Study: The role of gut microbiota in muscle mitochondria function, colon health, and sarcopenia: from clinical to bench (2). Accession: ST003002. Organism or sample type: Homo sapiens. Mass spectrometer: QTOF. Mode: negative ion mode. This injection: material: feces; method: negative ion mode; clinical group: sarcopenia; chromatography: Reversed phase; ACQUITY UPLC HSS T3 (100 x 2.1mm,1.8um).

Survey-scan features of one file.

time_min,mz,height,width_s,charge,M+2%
2.51,179.841,3.6e2,4,-,-
2.51,124.041,2.4e2,3,-,-
2.52,214.063,5.6e2,2,-,-
2.52,116.928,4.5e2,6,-,-
2.52,224.826,3.4e2,5,-,-
2.52,222.077,3.2e2,3,-,-
2.52,269.109,3.2e2,2,-,-
2.52,167.034,2.7e2,3,-,-
2.53,266.070,1.1e3,4,-,-
2.53,269.915,1.0e3,3,-,-
2.53,305.892,7.1e2,3,-,-
2.53,307.889,5.6e2,2,-,-
2.53,83.051,5.6e2,3,-,-
2.53,321.064,5.0e2,4,-,-
2.53,127.041,4.8e2,2,-,-
2.53,339.082,3.1e2,4,-,-
2.53,188.035,1.6e3,4,-,-
2.53,246.044,4.1e2,6,-,-
2.53,412.171,3.1e2,3,-,-
2.53,231.087,2.9e2,4,-,-
2.54,145.862,3.5e2,7,-,-
2.54,124.891,3.4e2,9,-,-
2.54,384.934,3.3e2,18,-,-
2.55,251.096,4.5e2,3,-,-
2.55,201.802,3.6e2,13,-,-
2.55,983.989,2.5e2,3,-,-
2.56,217.107,4.9e2,7,-,-
2.56,165.913,3.8e2,22,-,-
2.56,94.031,3.3e2,6,-,-
2.56,177.845,2.8e2,8,-,-
2.57,223.841,4.2e2,9,-,-
2.57,232.975,3.8e2,39,-,-
2.58,129.056,9.8e2,8,-,-
2.58,401.111,3.8e2,3,-,-
2.59,246.135,9.4e2,3,-,-
2.59,387.018,5.9e2,3,-,-
2.60,398.165,1.4e3,4,-,-
2.60,365.134,1.3e3,4,1,-
2.60,461.162,1.2e3,3,-,-
2.60,434.143,1.2e3,3,-,-
2.60,195.069,1.1e3,3,-,-
2.60,384.212,4.5e2,2,-,-
2.60,436.140,4.2e2,2,-,-
2.60,451.126,3.1e2,5,-,-
2.61,127.023,2.9e2,2,-,-
2.62,280.085,4.1e2,2,-,-
2.62,117.020,3.0e2,2,-,-
2.64,245.139,6.7e2,2,-,-
2.64,187.061,4.9e2,6,-,-
2.64,189.858,4.2e2,68,-,-
2.64,177.845,3.3e2,4,-,-
2.64,379.137,3.2e2,3,-,-
2.65,207.088,4.5e2,2,-,-
2.65,403.168,4.4e2,4,-,-
2.65,378.917,3.2e2,4,-,-
2.66,222.830,4.1e2,11,-,-
2.66,124.891,3.6e2,4,-,-
2.67,600.243,5.8e2,3,-,-
2.68,167.071,9.7e2,3,-,-
2.68,199.062,7.2e2,3,-,-
2.69,311.056,3.8e2,2,-,-
2.70,97.961,3.6e2,5,-,-
2.71,259.072,1.5e3,5,-,-
2.71,215.083,1.5e3,4,-,-
2.71,309.040,7.6e2,6,-,-
2.71,216.124,5.4e2,2,-,-
2.72,169.077,1.4e3,4,-,-
2.72,145.051,1.1e3,3,-,-
2.72,507.221,6.1e2,3,-,-
2.72,195.933,2.9e2,3,-,-
2.72,101.061,6.2e2,3,-,-
2.72,316.091,5.0e2,3,-,-
2.72,243.124,4.4e2,4,-,-
2.72,224.826,4.1e2,13,-,-
2.72,387.213,3.9e2,2,-,-
2.72,219.124,3.8e2,2,-,-
2.72,371.039,3.6e2,15,-,-
2.73,178.054,4.1e2,3,-,-
2.73,59.015,3.4e2,14,-,-
2.73,124.891,3.1e2,6,-,-
2.74,564.187,1.3e3,3,-,-
2.74,269.081,3.0e2,3,-,-
2.75,365.135,1.2e3,3,-,-
2.75,276.098,5.2e2,2,-,-
2.75,223.062,3.5e2,2,-,-
2.76,94.030,1.1e3,3,-,-
2.76,196.062,7.5e2,4,-,-
2.76,203.092,5.8e2,6,-,-
2.76,197.903,3.4e2,5,-,-
2.76,257.103,3.1e2,3,-,-
2.77,264.088,1.2e3,4,-,-
2.77,327.082,5.6e2,3,-,-
2.77,359.077,4.2e2,8,-,-
2.77,220.061,4.0e2,2,-,-
2.77,135.046,5.0e2,2,-,-
2.77,333.097,4.6e2,3,-,-
2.78,515.245,7.8e2,2,-,-
2.79,251.095,1.5e3,3,-,-
2.79,388.117,6.9e2,3,-,-
2.79,241.108,5.5e2,2,-,-
2.79,199.097,5.2e2,5,-,-
2.79,347.115,3.8e2,2,-,-
2.80,410.109,3.8e2,3,-,-
2.80,393.893,2.9e2,4,-,-
2.81,315.144,1.5e3,3,-,-
2.81,377.121,1.1e3,2,-,-
2.81,427.161,1.1e3,6,1,-
2.81,378.138,8.1e2,3,-,-
2.81,165.019,6.8e2,6,-,-
2.81,351.120,4.1e2,2,-,-
2.81,273.088,3.7e2,2,-,-
2.81,383.089,2.9e2,2,-,-
2.81,366.136,2.7e2,2,-,-
2.82,194.046,1.3e3,3,-,-
2.82,121.029,1.1e3,5,-,-
2.82,259.155,9.2e2,3,-,-
2.82,436.182,5.5e2,5,-,-
2.83,101.061,1.5e3,3,-,-
2.83,287.160,6.5e2,2,-,-
2.83,565.170,6.5e2,4,-,-
2.83,224.057,4.8e2,4,-,-
2.84,123.033,5.5e2,2,-,-
2.84,269.913,4.6e2,8,-,-
2.84,213.076,3.6e2,4,-,-
2.85,138.056,1.5e3,3,-,-
2.86,245.093,1.4e3,4,-,-
2.86,233.102,5.1e2,3,-,-
2.86,289.071,4.1e2,6,-,-
2.86,137.025,4.1e2,11,-,-
2.87,571.184,7.4e2,3,-,-
2.87,285.089,4.4e2,4,-,-
2.87,222.830,3.8e2,20,-,-
2.87,113.061,2.9e2,2,-,-
2.87,80.965,2.3e2,3,-,-
2.87,981.016,3.8e2,44,-,-
2.88,185.082,3.6e2,9,-,-
2.89,311.124,6.2e2,3,-,-
2.89,384.934,3.0e2,2,-,-
2.89,291.989,2.8e2,7,-,-
2.90,201.834,3.6e2,14,-,-
2.91,356.125,6.5e2,3,-,-
2.91,177.845,3.6e2,15,-,-
2.91,295.082,3.0e2,2,-,-
2.92,234.080,5.8e2,3,-,-
2.92,455.096,7.3e2,12,-,-
2.92,232.119,7.1e2,3,-,-
2.92,339.054,3.9e2,3,-,-
2.92,347.117,3.2e2,2,-,-
2.92,223.844,3.1e2,4,-,-
2.93,396.176,1.2e3,3,-,-
2.93,222.077,6.7e2,3,-,-
2.93,124.007,6.6e2,3,-,-
2.93,216.033,6.1e2,2,-,-
2.93,146.083,5.9e2,2,-,-
2.93,299.123,4.7e2,5,-,-
2.93,97.961,3.4e2,12,-,-
2.94,187.098,5.1e2,46,-,-
2.95,206.046,1.3e3,3,-,-
2.95,289.111,8.7e2,3,-,-
2.95,162.056,4.6e2,2,-,-
2.95,241.107,3.9e2,6,-,-
2.95,392.097,3.9e2,4,-,-
2.95,384.933,3.3e2,7,-,-
2.97,331.118,6.7e2,3,-,-
2.97,117.020,3.7e2,20,-,-
2.97,224.827,3.7e2,30,-,-
2.97,349.138,7.1e2,3,-,-
2.97,119.018,6.2e2,3,-,-
2.97,329.102,5.1e2,4,-,-
2.97,59.015,3.5e2,4,-,-
2.98,201.077,1.0e3,3,-,-
2.98,209.949,4.7e2,35,-,-
2.98,289.165,4.3e2,2,-,-
2.98,236.093,3.1e2,2,-,-
3.00,955.967,3.1e2,3,-,-
3.01,154.062,1.4e3,3,-,-
3.01,293.113,3.8e2,5,-,-
3.01,201.802,3.6e2,16,-,-
3.01,305.068,2.7e2,2,-,-
3.02,259.155,1.1e3,3,-,-
3.02,324.156,7.2e2,3,-,-
3.02,410.107,4.7e2,3,-,-
3.02,245.139,3.6e2,6,-,-
3.02,307.084,3.1e2,2,-,-
3.02,160.040,5.5e2,3,-,-
3.02,241.041,4.1e2,3,-,-
3.02,545.202,3.8e2,2,-,-
3.02,341.072,2.5e2,3,-,-
3.03,347.917,8.1e2,2,-,-
3.03,268.059,8.0e2,3,-,-
3.03,347.114,6.5e2,5,-,-
3.03,303.032,6.4e2,3,-,-
3.03,82.071,6.0e2,2,-,-
3.03,245.013,4.7e2,5,-,-
3.03,265.085,3.6e2,2,-,-
3.04,182.076,1.5e3,3,-,-
3.04,244.029,5.2e2,4,-,-
3.04,203.092,5.1e2,2,-,-
3.04,303.144,3.6e2,4,-,-
3.05,378.917,3.6e2,19,-,-
